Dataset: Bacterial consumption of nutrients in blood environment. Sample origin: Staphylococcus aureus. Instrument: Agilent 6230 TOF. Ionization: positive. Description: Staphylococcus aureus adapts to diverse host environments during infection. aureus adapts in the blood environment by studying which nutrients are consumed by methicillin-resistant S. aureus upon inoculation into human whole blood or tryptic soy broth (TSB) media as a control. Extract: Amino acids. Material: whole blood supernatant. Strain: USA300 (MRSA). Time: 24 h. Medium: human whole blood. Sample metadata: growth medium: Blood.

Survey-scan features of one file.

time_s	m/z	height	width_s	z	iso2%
1268	325.162	7.4e3	10	-	-
1269	319.139	8.9e3	29	-	-
1269	176.042	7.2e3	21	-	-
1270	127.047	3.2e4	8	-	-
1270	264.106	6.4e3	12	-	-
1271	219.058	8.1e3	26	-	-
1273	281.136	1.1e4	4	-	-
1274	144.116	1.6e4	5	-	-
1274	248.091	1.2e4	25	-	-
1275	279.214	6.4e3	89	-	-
1276	240.123	8.8e3	20	-	-
1277	228.099	2.3e4	12	-	-
1277	150.121	1.0e4	12	-	-
1277	218.146	7.0e3	21	-	-
1278	276.087	8.0e3	14	-	-
1279	127.069	2.9e4	21	-	-
1279	134.085	2.0e4	57	-	-
1280	278.205	1.8e4	17	-	-
1281	149.579	1.2e4	15	-	-
1281	240.125	9.0e3	16	-	-
1281	175.033	6.4e3	5	-	-
1282	203.061	1.7e4	34	-	-
1282	171.088	1.6e4	6	-	-
1282	280.159	1.0e4	32	-	-
1282	315.025	8.5e3	57	-	-
1282	345.017	6.5e3	30	-	-
1282	321.029	6.5e3	15	-	-
1283	262.095	1.1e4	11	-	-
1283	278.144	1.0e4	36	-	-
1283	158.011	6.4e3	20	-	-
1283	321.139	6.4e3	49	-	-
1284	192.083	9.9e3	31	-	-
1285	159.009	1.5e4	43	-	-
1285	216.084	7.9e3	11	-	-
1285	329.158	7.6e3	16	-	-
1285	115.553	6.8e3	47	-	-
1286	337.055	9.7e3	23	-	-
1286	323.159	9.2e3	15	-	-
1286	266.113	6.9e3	13	-	-
1286	250.177	6.7e3	26	-	-
